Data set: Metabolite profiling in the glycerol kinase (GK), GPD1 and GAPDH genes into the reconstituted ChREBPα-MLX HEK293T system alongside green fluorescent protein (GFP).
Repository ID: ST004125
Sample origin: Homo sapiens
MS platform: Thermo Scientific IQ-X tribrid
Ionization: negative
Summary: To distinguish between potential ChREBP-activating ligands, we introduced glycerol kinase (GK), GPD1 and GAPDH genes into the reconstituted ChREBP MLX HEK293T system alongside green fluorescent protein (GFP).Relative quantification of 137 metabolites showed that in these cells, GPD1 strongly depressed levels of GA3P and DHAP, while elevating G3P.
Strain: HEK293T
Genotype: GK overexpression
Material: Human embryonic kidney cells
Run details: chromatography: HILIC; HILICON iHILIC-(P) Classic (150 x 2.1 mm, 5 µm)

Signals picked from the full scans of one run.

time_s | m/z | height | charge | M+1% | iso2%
503 | 120.981 | 5.6e5 | - | - | -
503 | 289.995 | 4.9e5 | 1 | 5 | 1
503 | 843.135 | 2.3e5 | 1 | 22 | -
503 | 130.062 | 2.3e5 | 1 | 5 | -
506 | 112.052 | 8.1e5 | 1 | 4 | -
506 | 273.038 | 3.6e5 | 1 | 7 | 2
506 | 259.022 | 3.3e5 | - | - | -
509 | 613.139 | 5.2e5 | 1 | 25 | 6
509 | 229.012 | 4.1e5 | 1 | 5 | 2
514 | 292.923 | 9.9e5 | - | - | -
515 | 96.970 | 1.8e7 | 1 | 0 | 1
517 | 194.946 | 7.5e6 | 1 | 0 | 1
517 | 78.959 | 6.9e6 | - | - | -
517 | 179.056 | 6.0e6 | 1 | 6 | 1
517 | 176.936 | 5.1e6 | 1 | 0 | 1
517 | 426.022 | 5.0e6 | 1 | 11 | 2
517 | 115.004 | 3.1e6 | 1 | 4 | 1
517 | 333.059 | 8.0e5 | 1 | 10 | 2
517 | 277.033 | 3.9e5 | 1 | 7 | 2
517 | 523.999 | 3.7e5 | 1 | 13 | 4
517 | 161.045 | 3.2e5 | 1 | 6 | -
517 | 222.062 | 2.4e5 | 1 | 7 | -
518 | 96.970 | 1.6e7 | 1 | 0 | 1
518 | 133.014 | 1.5e7 | 1 | 4 | 1
518 | 275.021 | 2.7e6 | 1 | 9 | -
518 | 274.025 | 6.6e5 | - | - | -
526 | 78.959 | 8.5e5 | - | - | -
528 | 246.062 | 4.7e5 | 1 | 9 | 1
529 | 259.022 | 1.4e6 | 1 | 7 | 2
529 | 383.113 | 2.7e5 | 1 | 14 | 4
531 | 134.047 | 4.5e5 | 1 | 5 | -
536 | 221.060 | 9.8e6 | 1 | 7 | 4
536 | 89.024 | 3.7e6 | - | - | -
536 | 189.052 | 9.4e5 | 1 | 6 | 1
536 | 94.981 | 5.7e5 | - | - | -
536 | 134.028 | 5.7e5 | 1 | 4 | 3
536 | 319.037 | 3.2e5 | 1 | 7 | 4
536 | 120.012 | 3.0e5 | 1 | 2 | 4
537 | 308.099 | 2.6e5 | 1 | 10 | -
539 | 96.970 | 1.5e6 | - | - | -
540 | 78.959 | 9.3e5 | - | - | -
542 | 168.991 | 2.5e6 | 1 | 3 | -
542 | 338.988 | 8.4e5 | 1 | 6 | -
543 | 565.047 | 3.4e6 | 1 | 18 | 5
545 | 78.959 | 5.9e5 | - | - | -
547 | 289.033 | 2.8e5 | 1 | 9 | 2
548 | 89.024 | 5.0e6 | - | - | -
548 | 96.970 | 1.8e6 | - | - | -
548 | 168.981 | 1.6e6 | 1 | 3 | 4
548 | 175.036 | 1.1e6 | 1 | 5 | 2
548 | 112.052 | 1.0e6 | 1 | 4 | -
548 | 132.030 | 1.0e6 | 1 | 4 | -
548 | 94.981 | 9.8e5 | - | - | -
548 | 114.056 | 8.4e5 | - | - | -
548 | 88.040 | 4.8e5 | - | - | -
548 | 118.051 | 4.6e5 | - | - | -
548 | 74.025 | 4.3e5 | 1 | 2 | -
548 | 480.982 | 3.1e5 | 1 | 13 | 3
550 | 149.009 | 2.3e5 | - | - | -
554 | 362.050 | 2.4e5 | 1 | 9 | -
559 | 272.000 | 9.8e5 | 1 | 6 | 4
559 | 402.994 | 8.7e5 | 1 | 10 | 3
561 | 88.040 | 2.8e5 | - | - | -
562 | 259.022 | 9.1e5 | 1 | 7 | 2
562 | 195.008 | 7.8e5 | 1 | 4 | 4
567 | 505.988 | 3.3e7 | 1 | 12 | 3
567 | 527.957 | 1.8e7 | 1 | 30 | 14
567 | 263.475 | 1.2e7 | 2 | 22 | -
567 | 516.972 | 7.2e6 | 2 | 40 | -
567 | 426.022 | 3.6e6 | 1 | 11 | 2
567 | 78.959 | 2.5e6 | - | - | -
567 | 528.458 | 2.0e6 | 1 | 27 | -
567 | 134.047 | 1.7e6 | 1 | 5 | -
567 | 264.474 | 1.7e6 | 1 | 1 | -
567 | 284.978 | 1.6e6 | - | - | -
567 | 570.963 | 1.2e6 | 1 | 27 | 15
567 | 781.455 | 1.1e6 | 2 | 69 | -
567 | 587.978 | 9.5e5 | 1 | 27 | 14
567 | 392.903 | 8.0e5 | 1 | 18 | 11
567 | 545.968 | 7.5e5 | 1 | 26 | 24
567 | 770.470 | 6.8e5 | 1 | 30 | -
567 | 543.938 | 4.1e5 | 1 | 15 | 8
567 | 241.059 | 4.1e5 | 1 | 3 | 10
567 | 535.948 | 4.0e5 | 2 | 37 | -
567 | 625.934 | 3.6e5 | 1 | 26 | 17
567 | 112.986 | 3.3e5 | - | - | -
567 | 770.971 | 2.9e5 | 2 | 72 | -
567 | 792.440 | 2.8e5 | 2 | 87 | -
567 | 524.961 | 2.7e5 | - | - | -
567 | 285.977 | 2.5e5 | 2 | 28 | -
567 | 285.479 | 2.4e5 | - | - | -
567 | 281.463 | 2.4e5 | 2 | 21 | -
567 | 130.087 | 2.3e5 | - | - | -
568 | 89.024 | 6.5e6 | 1 | 4 | 1
568 | 128.035 | 7.1e5 | - | - | -
571 | 303.083 | 3.9e6 | 1 | 12 | 2
571 | 285.073 | 1.7e6 | 1 | 11 | 2
574 | 184.986 | 1.7e6 | 1 | 4 | 2
574 | 489.076 | 1.0e6 | 1 | 16 | -
574 | 96.960 | 3.2e5 | - | - | -
576 | 205.035 | 3.1e5 | 1 | 8 | -
576 | 236.023 | 2.6e5 | 1 | 7 | -
578 | 96.960 | 1.3e7 | - | - | -
578 | 89.024 | 6.2e6 | - | - | -
578 | 401.050 | 3.1e6 | 1 | 12 | 3
578 | 282.953 | 1.9e6 | 1 | 4 | 4
578 | 94.981 | 1.1e6 | - | - | -
578 | 112.052 | 1.1e6 | - | - | -
578 | 154.966 | 4.9e5 | 1 | 2 | -
578 | 88.040 | 4.9e5 | - | - | -
578 | 742.067 | 3.3e5 | 1 | 27 | 7
578 | 76.970 | 3.1e5 | - | - | -
578 | 79.957 | 2.6e5 | - | - | -
579 | 194.927 | 7.6e6 | - | - | -
579 | 196.923 | 6.7e5 | - | - | -
579 | 98.956 | 5.9e5 | - | - | -
581 | 402.011 | 2.2e5 | - | - | -
582 | 588.074 | 2.8e5 | 1 | 22 | 5
584 | 96.960 | 6.1e6 | - | - | -
587 | 94.980 | 4.8e5 | - | - | -
587 | 112.052 | 3.9e5 | - | - | -
589 | 85.029 | 9.7e5 | 1 | 4 | -
590 | 129.019 | 3.4e6 | 1 | 5 | 1
590 | 261.073 | 8.1e5 | 1 | 10 | 2
592 | 173.009 | 5.2e6 | 1 | 7 | 1
592 | 85.029 | 9.9e5 | 1 | 4 | -
592 | 247.057 | 3.4e5 | 1 | 8 | 1
592 | 229.046 | 2.6e5 | 1 | 8 | 1
593 | 611.144 | 2.2e6 | 1 | 26 | 11
593 | 305.069 | 9.0e5 | 2 | 24 | -
603 | 191.019 | 4.2e7 | 1 | 7 | 1
603 | 111.009 | 8.4e6 | 1 | 5 | -
603 | 89.024 | 4.8e6 | - | - | -
603 | 87.009 | 9.5e5 | 1 | 3 | -
603 | 294.993 | 4.9e5 | 1 | 7 | 3
603 | 230.999 | 4.6e5 | 1 | 13 | 12
603 | 212.989 | 3.2e5 | 1 | 10 | 14
603 | 275.017 | 3.0e5 | - | - | -
603 | 74.025 | 3.0e5 | - | - | -
606 | 112.052 | 5.4e5 | - | - | -
609 | 482.961 | 2.3e6 | 1 | 10 | 3
609 | 504.930 | 8.3e5 | 1 | 23 | 14
609 | 251.962 | 7.7e5 | 2 | 20 | -
611 | 604.069 | 4.3e5 | 1 | 19 | 5
611 | 442.016 | 3.2e5 | 1 | 11 | 2
614 | 89.024 | 3.1e6 | 1 | 0 | -
623 | 89.024 | 3.1e6 | - | - | -
625 | 117.019 | 5.0e5 | 1 | 4 | -
628 | 338.988 | 4.4e6 | 1 | 7 | 3
628 | 173.009 | 9.7e5 | 1 | 6 | 1
628 | 96.970 | 7.5e5 | - | - | -
628 | 168.991 | 6.6e5 | 1 | 2 | -
629 | 481.977 | 7.3e5 | 1 | 11 | 3
629 | 251.470 | 3.5e5 | 2 | 20 | -
634 | 204.033 | 6.9e5 | 1 | 7 | 4
634 | 248.023 | 6.5e5 | 1 | 8 | 4
639 | 368.999 | 2.6e5 | 1 | 7 | 3
645 | 248.973 | 3.1e5 | - | - | -
647 | 579.026 | 8.7e5 | 1 | 17 | 5
648 | 89.024 | 3.3e6 | - | - | -
656 | 521.982 | 1.3e6 | 1 | 12 | 4
656 | 543.952 | 6.1e5 | 1 | 26 | 15
656 | 271.473 | 2.9e5 | 2 | 24 | -
656 | 78.959 | 2.5e5 | - | - | -
660 | 96.970 | 4.9e5 | - | - | -
661 | 248.973 | 2.4e5 | - | - | -
667 | 89.024 | 3.4e6 | - | - | -
667 | 94.981 | 1.1e6 | - | - | -
667 | 194.906 | 3.6e5 | - | - | -
674 | 112.052 | 6.2e5 | - | - | -
674 | 96.970 | 5.3e5 | 1 | 1 | -
674 | 88.040 | 3.5e5 | - | - | -
676 | 89.024 | 3.4e6 | 1 | 4 | -
680 | 118.051 | 3.0e5 | - | - | -
682 | 96.970 | 4.8e5 | - | - | -
684 | 128.035 | 4.0e5 | - | - | -
687 | 112.052 | 5.9e5 | - | - | -
690 | 131.082 | 2.2e5 | 1 | 4 | -
693 | 89.024 | 3.1e6 | - | - | -
695 | 191.020 | 8.8e5 | 1 | 6 | 1
698 | 320.062 | 8.2e6 | 1 | 12 | 2
698 | 302.051 | 7.6e6 | 1 | 12 | 2
698 | 240.051 | 1.4e6 | 1 | 11 | 1
698 | 159.527 | 6.3e5 | 2 | 10 | -
698 | 111.009 | 2.8e5 | 1 | 5 | -
698 | 216.051 | 2.1e5 | 1 | 9 | -
715 | 94.981 | 1.2e6 | - | - | -
715 | 96.970 | 4.5e5 | - | - | -
717 | 76.970 | 2.6e5 | - | - | -
721 | 94.980 | 1.2e6 | - | - | -
723 | 89.024 | 3.2e6 | - | - | -
723 | 112.051 | 5.8e5 | - | - | -
739 | 96.970 | 4.0e5 | - | - | -
742 | 191.019 | 1.1e6 | 1 | 6 | -
742 | 238.891 | 7.1e5 | - | - | -
742 | 194.906 | 4.0e5 | - | - | -
742 | 111.009 | 2.2e5 | - | - | -
757 | 145.098 | 5.5e6 | 1 | 7 | -
766 | 112.052 | 5.3e5 | - | - | -
766 | 128.035 | 3.6e5 | - | - | -
772 | 96.970 | 3.6e5 | - | - | -
776 | 128.035 | 3.4e5 | - | - | -
779 | 173.104 | 1.1e6 | 1 | 6 | -
779 | 131.082 | 2.3e5 | 1 | 5 | -
787 | 89.024 | 3.1e6 | - | - | -
790 | 112.052 | 5.3e5 | - | - | -
791 | 96.970 | 3.4e5 | - | - | -
798 | 89.024 | 3.1e6 | - | - | -
811 | 96.970 | 3.3e5 | - | - | -
822 | 112.052 | 4.9e5 | - | - | -
824 | 128.035 | 3.5e5 | - | - | -
833 | 96.970 | 3.3e5 | - | - | -
838 | 112.051 | 5.0e5 | - | - | -
840 | 89.024 | 3.0e6 | - | - | -
850 | 112.052 | 5.1e5 | - | - | -
850 | 96.970 | 3.0e5 | - | - | -
851 | 94.993 | 2.1e5 | - | - | -
861 | 89.024 | 2.9e6 | - | - | -
868 | 112.052 | 4.8e5 | - | - | -
871 | 114.056 | 3.2e5 | - | - | -
871 | 94.993 | 2.2e5 | - | - | -
872 | 96.970 | 2.9e5 | - | - | -
877 | 116.959 | 3.9e5 | 1 | 1 | 7
879 | 112.051 | 4.9e5 | - | - | -
881 | 100.985 | 3.9e5 | - | - | -
882 | 94.980 | 1.1e6 | 1 | 2 | -
885 | 89.024 | 2.5e6 | - | - | -
890 | 100.986 | 1.9e6 | - | - | -
896 | 228.932 | 5.5e6 | 1 | 2 | 1
896 | 162.960 | 4.2e6 | 1 | 1 | 1
896 | 400.868 | 3.3e6 | 1 | 5 | 2
896 | 188.939 | 3.3e6 | 1 | 2 | 1
896 | 294.903 | 2.9e6 | 1 | 3 | 1
896 | 268.924 | 2.1e6 | 1 | 2 | 2
896 | 347.886 | 1.7e6 | 1 | 4 | -
896 | 166.957 | 1.6e6 | 1 | 2 | 1
896 | 367.882 | 1.5e6 | 1 | 5 | -
896 | 440.860 | 1.3e6 | 1 | 5 | 2
896 | 612.796 | 9.1e5 | 1 | 9 | 2
896 | 506.832 | 8.5e5 | 1 | 5 | 3
896 | 546.824 | 5.4e5 | 1 | 8 | 4
896 | 718.760 | 4.8e5 | 1 | 9 | -
896 | 824.724 | 4.8e5 | 1 | 11 | 4
896 | 665.778 | 3.4e5 | 1 | 10 | -
896 | 632.792 | 2.9e5 | 1 | 10 | -
896 | 685.774 | 2.8e5 | 1 | 10 | -
896 | 559.814 | 2.7e5 | 1 | 8 | -
896 | 738.756 | 2.1e5 | 1 | 12 | -
896 | 579.810 | 2.1e5 | 1 | 7 | -
898 | 334.896 | 3.6e6 | 1 | 3 | 2
898 | 122.967 | 3.1e6 | 1 | 1 | -
898 | 100.986 | 2.1e6 | - | - | -
898 | 204.970 | 4.4e5 | 1 | 4 | -
898 | 293.919 | 3.7e5 | 1 | 6 | -
898 | 270.942 | 3.7e5 | 1 | 5 | -
898 | 187.955 | 3.5e5 | - | - | -
898 | 140.978 | 3.2e5 | - | - | -
898 | 359.891 | 3.1e5 | 1 | 5 | -
898 | 310.935 | 2.9e5 | 1 | 5 | -
898 | 277.924 | 2.6e5 | - | - | -
898 | 253.927 | 2.5e5 | 1 | 4 | -
899 | 184.968 | 3.2e5 | 1 | 3 | -
902 | 355.873 | 6.9e5 | 1 | 10 | -
902 | 375.868 | 6.0e5 | 1 | 12 | -
902 | 408.855 | 6.0e5 | 1 | 11 | -
902 | 144.975 | 4.6e5 | 1 | 2 | -
902 | 628.770 | 4.0e5 | 1 | 12 | 7
902 | 562.798 | 3.1e5 | 1 | 7 | 10
902 | 734.734 | 2.2e5 | 1 | 15 | -
904 | 416.841 | 1.4e6 | 1 | 8 | 5
904 | 456.834 | 6.2e5 | 1 | 5 | 8
904 | 522.805 | 4.4e5 | 1 | 5 | 8
904 | 363.860 | 4.1e5 | 1 | 16 | -
904 | 383.856 | 2.2e5 | 1 | 21 | -
905 | 310.877 | 1.8e6 | 1 | 3 | 6
905 | 350.870 | 1.5e6 | 1 | 3 | 6
905 | 644.744 | 2.5e5 | 1 | 19 | 11
905 | 578.772 | 2.3e5 | - | - | -
907 | 244.906 | 2.5e6 | 1 | 2 | 6
907 | 432.815 | 9.3e5 | 1 | 11 | 11
907 | 472.808 | 4.6e5 | 1 | 4 | 17
907 | 424.828 | 3.5e5 | 1 | 26 | 5
907 | 538.779 | 3.4e5 | 1 | 7 | 16
907 | 371.846 | 2.3e5 | 1 | 23 | -
908 | 204.913 | 3.2e6 | 1 | 2 | 6
908 | 366.844 | 9.5e5 | 1 | 3 | 13
908 | 178.934 | 6.2e5 | - | - | -
908 | 488.781 | 3.6e5 | 1 | 5 | 21
908 | 554.753 | 2.9e5 | 1 | 6 | 20
910 | 260.879 | 1.8e6 | 1 | 2 | 14
910 | 138.941 | 1.6e6 | - | - | -
910 | 326.851 | 1.4e6 | 1 | 3 | 13
910 | 182.931 | 1.1e6 | 1 | 2 | 7
910 | 448.789 | 6.8e5 | 1 | 10 | 18
910 | 382.818 | 6.5e5 | 1 | 3 | 20
910 | 570.727 | 2.4e5 | - | - | -
911 | 342.825 | 9.4e5 | 1 | 3 | 20
911 | 464.763 | 4.6e5 | 1 | 10 | 26
911 | 504.755 | 2.6e5 | 1 | 5 | 30
913 | 220.887 | 3.1e6 | 1 | 2 | 14
913 | 398.791 | 4.6e5 | 1 | 4 | 31
913 | 480.737 | 3.4e5 | 1 | 6 | 34
914 | 160.949 | 1.5e6 | 1 | 2 | 7
914 | 276.853 | 1.2e6 | 1 | 2 | 20
914 | 358.799 | 6.1e5 | 1 | 3 | 28
914 | 72.970 | 3.7e5 | - | - | -
914 | 414.765 | 2.6e5 | 1 | 4 | 39
914 | 320.843 | 2.1e5 | - | - | -
916 | 236.861 | 2.0e6 | 1 | 2 | 21
916 | 198.905 | 1.1e6 | 1 | 2 | 15
916 | 154.915 | 9.1e5 | 1 | 1 | 13
916 | 292.827 | 4.8e5 | - | - | -
916 | 336.817 | 2.4e5 | 1 | 4 | 27
916 | 374.773 | 2.3e5 | 1 | 4 | 37
921 | 116.959 | 4.1e6 | 1 | 1 | 8
921 | 72.970 | 7.1e5 | - | - | -
921 | 94.980 | 6.5e5 | - | - | -
921 | 95.986 | 2.1e5 | - | - | -
924 | 89.024 | 1.3e6 | - | - | -
927 | 100.986 | 5.1e5 | - | - | -
929 | 112.051 | 4.9e5 | - | - | -
937 | 89.024 | 1.9e6 | - | - | -
937 | 112.051 | 5.0e5 | 1 | 4 | -
942 | 94.981 | 9.6e5 | - | - | -
942 | 122.967 | 2.2e5 | - | - | -
947 | 116.959 | 8.0e5 | - | - | -
955 | 112.052 | 5.0e5 | - | - | -
965 | 89.024 | 2.1e6 | 1 | 4 | -
976 | 116.960 | 4.5e5 | - | - | -
979 | 100.985 | 8.3e5 | - | - | -
979 | 122.967 | 3.1e5 | - | - | -
979 | 138.941 | 2.4e5 | - | - | -
979 | 204.913 | 2.4e5 | - | - | -
983 | 112.051 | 5.0e5 | - | - | -
983 | 114.056 | 2.8e5 | - | - | -
994 | 116.959 | 4.4e5 | - | - | -
1007 | 89.024 | 2.1e6 | - | - | -
1022 | 94.993 | 2.4e5 | - | - | -
1027 | 89.024 | 2.2e6 | - | - | -
1040 | 94.980 | 1.2e6 | - | - | -
1046 | 76.970 | 2.3e5 | - | - | -
1058 | 89.024 | 2.1e6 | 1 | 3 | -
1066 | 112.052 | 4.4e5 | - | - | -
1074 | 89.024 | 2.1e6 | - | - | -
1077 | 112.051 | 4.6e5 | - | - | -
